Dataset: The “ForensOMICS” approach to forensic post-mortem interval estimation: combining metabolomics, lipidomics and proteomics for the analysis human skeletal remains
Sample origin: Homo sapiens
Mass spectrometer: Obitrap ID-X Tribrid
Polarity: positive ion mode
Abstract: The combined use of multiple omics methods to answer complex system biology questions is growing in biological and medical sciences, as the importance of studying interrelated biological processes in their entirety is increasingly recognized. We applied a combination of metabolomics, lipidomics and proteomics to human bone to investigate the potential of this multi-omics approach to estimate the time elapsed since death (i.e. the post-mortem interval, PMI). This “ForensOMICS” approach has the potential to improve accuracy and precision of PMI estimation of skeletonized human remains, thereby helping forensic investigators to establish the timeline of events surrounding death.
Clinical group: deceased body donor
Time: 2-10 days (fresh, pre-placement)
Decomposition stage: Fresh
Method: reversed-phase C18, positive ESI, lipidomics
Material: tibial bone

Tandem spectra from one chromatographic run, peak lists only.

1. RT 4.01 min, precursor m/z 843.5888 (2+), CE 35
strong (>30%): 845.613
medium (5-30%): 173.461 563.359 673.503
weak (<5%): 184.074 353.231 515.374 799.594 1341.089

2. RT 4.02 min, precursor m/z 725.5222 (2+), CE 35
strong (>30%): 133.086 173.456 173.465 177.112
medium (5-30%): 141.816 148.790 184.988 190.920 199.126 221.139 223.083 230.160 243.152 253.501 265.166 271.260 293.190 299.293 309.193 341.342 385.370 634.326 649.271 717.009 725.521 817.423 943.569 960.591

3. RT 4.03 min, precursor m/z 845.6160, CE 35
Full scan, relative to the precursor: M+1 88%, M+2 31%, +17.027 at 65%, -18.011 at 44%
strong (>30%): 89.060 106.143 107.093 109.101 115.008 192.789 200.914 213.061 223.134 260.896 266.845 298.174 674.509 779.233

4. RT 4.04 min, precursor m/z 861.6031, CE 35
strong (>30%): 861.604
medium (5-30%): 122.102 133.086 166.806 177.112 184.074 240.930 273.954 311.735 348.153 462.920 471.259 773.519 844.646

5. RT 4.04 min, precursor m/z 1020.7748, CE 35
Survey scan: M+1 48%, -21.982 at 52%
strong (>30%): 100.117 109.101 112.087 118.083 118.087 121.101 144.081 162.928 218.224 252.737 264.225

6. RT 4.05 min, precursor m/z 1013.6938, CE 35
strong (>30%): 1013.697
medium (5-30%): 138.965 176.080 192.028 265.815 328.822 400.893 561.690 572.065
weak (<5%): 101.984 121.943

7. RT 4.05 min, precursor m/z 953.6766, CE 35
strong (>30%): 953.675
medium (5-30%): 406.236
weak (<5%): 95.086 105.966 110.096 133.086 209.763 254.286 351.100 403.366 417.922 519.779 587.464 591.990

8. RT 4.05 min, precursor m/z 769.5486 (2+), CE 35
strong (>30%): 133.086 173.457 177.113
medium (5-30%): 131.071 158.116 162.096 172.846 173.467 175.097 182.916 193.472 193.711 193.961 199.126 221.139 297.318 309.192 322.793 341.343 342.203 353.217 371.230 385.370 493.390 761.540 769.543 961.223 1041.507

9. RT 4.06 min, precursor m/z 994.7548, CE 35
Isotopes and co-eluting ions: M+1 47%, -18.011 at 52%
strong (>30%): 105.106 109.101 133.086 135.117 136.041 161.909 196.084 200.875 275.201 422.116 480.387 494.484 717.303 747.299 843.190 970.165 994.752

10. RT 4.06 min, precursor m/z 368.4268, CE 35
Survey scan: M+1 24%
strong (>30%): 368.427
weak (<5%): 71.085 164.921

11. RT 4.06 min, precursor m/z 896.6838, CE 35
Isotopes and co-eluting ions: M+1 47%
strong (>30%): 93.070 95.085 97.950 97.965 99.061 105.070 105.902 143.111 150.049 167.866 226.162 375.032 892.367

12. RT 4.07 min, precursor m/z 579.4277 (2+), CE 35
strong (>30%): 133.086 173.462 177.112
medium (5-30%): 117.091 134.089 173.453 175.546 184.074 199.126 199.627 221.139 221.641 249.314 250.134 283.177 309.192 313.311 321.070 332.791 339.145 361.434 450.776 545.458 571.413 697.448 724.637 873.539 1009.747

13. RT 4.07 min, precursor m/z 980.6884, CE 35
strong (>30%): 615.500 980.691
medium (5-30%): 99.116 162.929 301.271 353.295 450.826 472.989 546.440

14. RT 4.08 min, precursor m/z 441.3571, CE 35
strong (>30%): 72.898 84.111 89.060 92.921 96.011 133.086 396.367 441.357

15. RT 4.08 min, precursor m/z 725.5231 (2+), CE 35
strong (>30%): 133.086 177.113
medium (5-30%): 131.070 147.358 147.377 173.462 199.126 207.640 221.139 265.164 283.176 309.192 341.342 385.370 717.012 717.508 725.524 828.515 872.547 960.600 961.595 1004.628 1093.677 1168.856 1169.856 1212.877 1257.905 1301.936

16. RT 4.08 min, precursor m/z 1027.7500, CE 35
strong (>30%): 141.029 175.789 271.232 430.002 442.080 461.509 733.550 1027.745
medium (5-30%): 106.059 118.080 118.096 127.951

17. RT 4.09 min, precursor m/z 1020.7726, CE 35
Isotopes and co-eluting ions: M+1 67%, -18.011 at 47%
strong (>30%): 109.101 114.895 223.081 249.967 277.215 319.987 320.010 332.200 552.379 597.533 630.602 885.439

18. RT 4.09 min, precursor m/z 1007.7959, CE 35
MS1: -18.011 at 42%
strong (>30%): 144.100 144.886 181.003 189.006 210.881 291.748 398.198 513.693 546.142 560.567

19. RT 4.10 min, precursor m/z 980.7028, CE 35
strong (>30%): 275.201 505.353 587.466 980.691
medium (5-30%): 99.054 109.101 114.992 133.056 138.080 149.133 178.055 202.085 205.099 291.137 293.213 294.690 487.683 491.378 545.385 572.491 615.492 746.943 815.682

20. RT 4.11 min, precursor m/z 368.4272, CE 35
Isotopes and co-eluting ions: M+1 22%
strong (>30%): 368.427
medium (5-30%): 173.460
weak (<5%): 63.488 64.168 67.347 80.176 102.462 120.752 121.608 164.921 186.662 294.108

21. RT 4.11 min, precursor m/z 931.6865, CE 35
strong (>30%): 931.680
medium (5-30%): 99.860 112.947 118.059 133.086 177.112 182.148 223.221 248.717 312.984 430.234 474.670

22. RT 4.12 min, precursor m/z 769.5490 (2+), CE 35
strong (>30%): 133.086 177.112
medium (5-30%): 131.070 147.351 147.361 173.459 175.097 199.126 221.139 229.652 243.152 251.666 265.165 309.192 341.342 371.230 383.244 385.368 493.390 761.037 769.547 1004.622 1124.828 1168.845 1213.877 1300.927 1301.928 1344.949

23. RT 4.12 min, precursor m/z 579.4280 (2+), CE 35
strong (>30%): 133.086 177.112
medium (5-30%): 117.091 131.070 134.089 161.117 173.455 173.465 199.126 221.138 243.151 263.853 283.176 309.191 313.310 327.202 357.336 397.242 450.276 591.362 635.385 679.412 740.468 767.466 784.492 785.119 876.664 1008.742

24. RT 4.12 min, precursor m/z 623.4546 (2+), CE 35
strong (>30%): 133.086 173.459 177.112
medium (5-30%): 117.091 131.070 134.089 178.116 199.125 221.139 221.641 283.176 284.533 296.195 353.220 494.804 561.454 579.485 615.441 672.512 784.492 852.355 873.550 1053.774 1054.769
weak (<5%): 139.514 175.096 192.717 217.529

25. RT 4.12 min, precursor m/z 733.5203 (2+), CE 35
strong (>30%): 133.086 173.454 173.463 177.112
medium (5-30%): 134.089 151.179 161.117 175.097 178.116 199.125 207.639 221.139 229.653 265.165 309.192 313.311 353.217 357.338 401.596 725.507 726.005 873.543 958.273 965.541 1049.658 1097.795 1098.794 1427.750

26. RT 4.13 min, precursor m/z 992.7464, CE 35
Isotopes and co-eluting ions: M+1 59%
strong (>30%): 133.086 177.113 261.832 293.211 361.768 404.069 823.512 976.721
medium (5-30%): 118.933 143.140 177.077 182.178 227.785 292.725

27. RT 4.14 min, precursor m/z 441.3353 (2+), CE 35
strong (>30%): 173.461 441.335
medium (5-30%): 130.087 177.112 196.118 249.702 292.418 315.157 339.299 377.236 396.349 505.842 572.071 603.317 610.419 797.674 825.867 852.320
weak (<5%): 103.459 104.609 108.236 112.693 120.103 141.014 142.690 146.966 151.588 152.485

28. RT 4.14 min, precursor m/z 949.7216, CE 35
strong (>30%): 95.086 118.060 128.067 133.086 179.045 210.154 245.250 275.201 293.212 417.677 472.467 505.394 603.466
medium (5-30%): 147.078

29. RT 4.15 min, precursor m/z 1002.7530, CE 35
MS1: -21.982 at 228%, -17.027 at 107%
strong (>30%): 98.906 100.976 110.106 131.836 152.005 153.064 154.956 212.171 277.217 284.324 674.905 756.172

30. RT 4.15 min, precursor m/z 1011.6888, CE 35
strong (>30%): 105.849 133.086 143.834 285.023 364.273 724.410 1011.683

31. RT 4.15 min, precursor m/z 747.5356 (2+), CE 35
strong (>30%): 133.086 173.460 177.112
medium (5-30%): 131.070 133.428 135.960 136.870 146.356 168.611 221.139 235.509 261.384 287.343 341.343 353.218 400.759 446.400 548.336 571.287 730.540 816.090 960.590 1180.728 1212.872 1257.909 1434.167
weak (<5%): 129.164

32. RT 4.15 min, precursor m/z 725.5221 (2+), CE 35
strong (>30%): 133.086 147.359 173.462 177.112
medium (5-30%): 125.865 130.583 134.161 134.529 147.331 147.339 147.349 147.369 147.379 150.632 179.561 221.139 264.727 269.171 269.658 309.486 323.910 358.430 570.656 722.449 859.651

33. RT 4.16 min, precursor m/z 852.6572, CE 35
strong (>30%): 101.848 125.997 126.840 130.939 184.133 305.175 342.418 357.102 409.443 704.877

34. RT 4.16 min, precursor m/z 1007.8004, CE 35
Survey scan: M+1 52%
strong (>30%): 102.116 121.924 130.844 138.833 148.025 195.772 252.104 304.213 367.834 422.274 986.994

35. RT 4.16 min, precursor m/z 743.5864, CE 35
strong (>30%): 87.044 98.986 163.993 177.817 204.943 239.291 369.866 426.390 494.398 494.681 514.411 724.975

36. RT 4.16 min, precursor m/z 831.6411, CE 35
strong (>30%): 89.060 109.050 121.894 156.931 161.800 181.810 447.917 501.358 544.121 623.554

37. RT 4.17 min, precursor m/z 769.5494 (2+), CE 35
strong (>30%): 133.086 177.112 221.139 769.548
medium (5-30%): 131.070 147.339 147.359 173.463 199.126 207.639 243.151 265.164 283.176 309.192 341.343 353.218 385.370 493.392 634.895 761.034 761.533 960.596 1081.806 1092.677 1168.854 1256.899 1300.929 1301.930

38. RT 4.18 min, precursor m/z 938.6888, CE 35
strong (>30%): 487.023 938.676
medium (5-30%): 102.901 104.970 114.091 121.102 213.116 262.876 386.853 625.825

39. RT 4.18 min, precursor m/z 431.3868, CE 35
strong (>30%): 90.977 164.921 294.879 316.870
medium (5-30%): 127.915 164.942 211.750 226.891 266.894 299.234 362.867 406.224

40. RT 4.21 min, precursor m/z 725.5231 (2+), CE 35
strong (>30%): 133.086 173.460 177.112 221.139
medium (5-30%): 131.070 175.097 199.126 243.151 251.665 265.165 283.175 309.191 341.343 355.793 385.369 397.244 717.008 717.514 725.520 916.572 960.593 961.595 1004.618 1036.770 1080.794 1125.827 1212.878 1256.905

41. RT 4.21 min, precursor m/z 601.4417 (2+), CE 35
strong (>30%): 133.086 173.463 177.112
medium (5-30%): 117.091 134.089 146.094 149.899 155.632 173.454 186.643 199.125 221.139 222.142 300.180 309.192 314.315 332.467 393.210 472.790 580.859 593.426 593.928 721.187 730.661 817.807 829.518 965.718 1053.770

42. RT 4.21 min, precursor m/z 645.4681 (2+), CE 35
strong (>30%): 133.086 173.454 173.464 177.112
medium (5-30%): 117.091 134.089 161.118 166.793 178.116 181.114 187.816 199.125 207.639 221.139 231.727 255.472 255.882 297.580 313.311 313.560 394.352 477.271 629.473 677.881 1009.745 1053.775 1054.007 1098.798

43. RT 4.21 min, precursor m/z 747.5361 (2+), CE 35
strong (>30%): 133.086 173.464 177.112 749.539
medium (5-30%): 134.089 147.354 147.363 147.374 147.383 173.454 178.116 184.073 212.863 221.139 222.141 247.106 303.431 306.330 327.200 341.344 517.363 723.200 731.542 749.038 908.196 1006.622 1082.800 1258.913

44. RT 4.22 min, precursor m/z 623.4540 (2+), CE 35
strong (>30%): 133.086 173.462
medium (5-30%): 117.091 119.483 123.576 127.061 127.069 127.087 133.607 144.585 151.678 152.323 163.906 177.112 198.923 202.524 216.528 255.158 267.474 313.310 313.678 561.450 639.634 672.811 890.894

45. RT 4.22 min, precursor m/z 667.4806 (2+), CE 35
strong (>30%): 133.086 173.463 177.112
medium (5-30%): 128.780 128.798 129.520 131.071 132.679 144.325 155.698 158.195 173.454 173.803 175.097 179.452 179.777 199.125 203.290 206.256 221.139 242.573 265.165 357.336 575.251 658.367 658.967 828.520 1005.218

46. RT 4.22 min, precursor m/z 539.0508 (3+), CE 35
strong (>30%): 147.356 173.461 177.112
medium (5-30%): 147.310 147.338 147.345 147.349 147.367 147.377 147.386 171.912 178.166 221.139 327.202 351.959 850.914 1022.228 1309.386 1490.419

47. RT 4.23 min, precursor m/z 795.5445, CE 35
strong (>30%): 795.545
medium (5-30%): 98.013 107.085 114.153 118.081 141.089 148.953 168.927 211.794 223.065 275.201 311.933 352.969 380.091 522.350 534.914 598.887

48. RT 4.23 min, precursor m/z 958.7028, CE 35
strong (>30%): 958.705
medium (5-30%): 106.973 121.909 238.042 256.976 260.260 285.242 293.210 318.264 430.312 541.106

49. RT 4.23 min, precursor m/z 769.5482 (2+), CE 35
strong (>30%): 133.086 173.465 177.112
medium (5-30%): 161.118 173.455 175.096 199.126 221.139 229.652 243.152 283.176 327.202 341.342 353.217 385.369 761.536 769.544 828.509 916.568 1004.619 1048.644 1168.855 1169.855 1213.882 1256.916 1257.907 1300.935 1301.936

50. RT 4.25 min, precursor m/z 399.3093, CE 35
strong (>30%): 399.310
medium (5-30%): 70.938 71.085 149.012 185.909 210.097 299.102 303.238

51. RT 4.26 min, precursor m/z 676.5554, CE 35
strong (>30%): 87.044 89.060 89.998 133.086 150.933 181.235 184.073 259.799 319.171 355.147 468.311
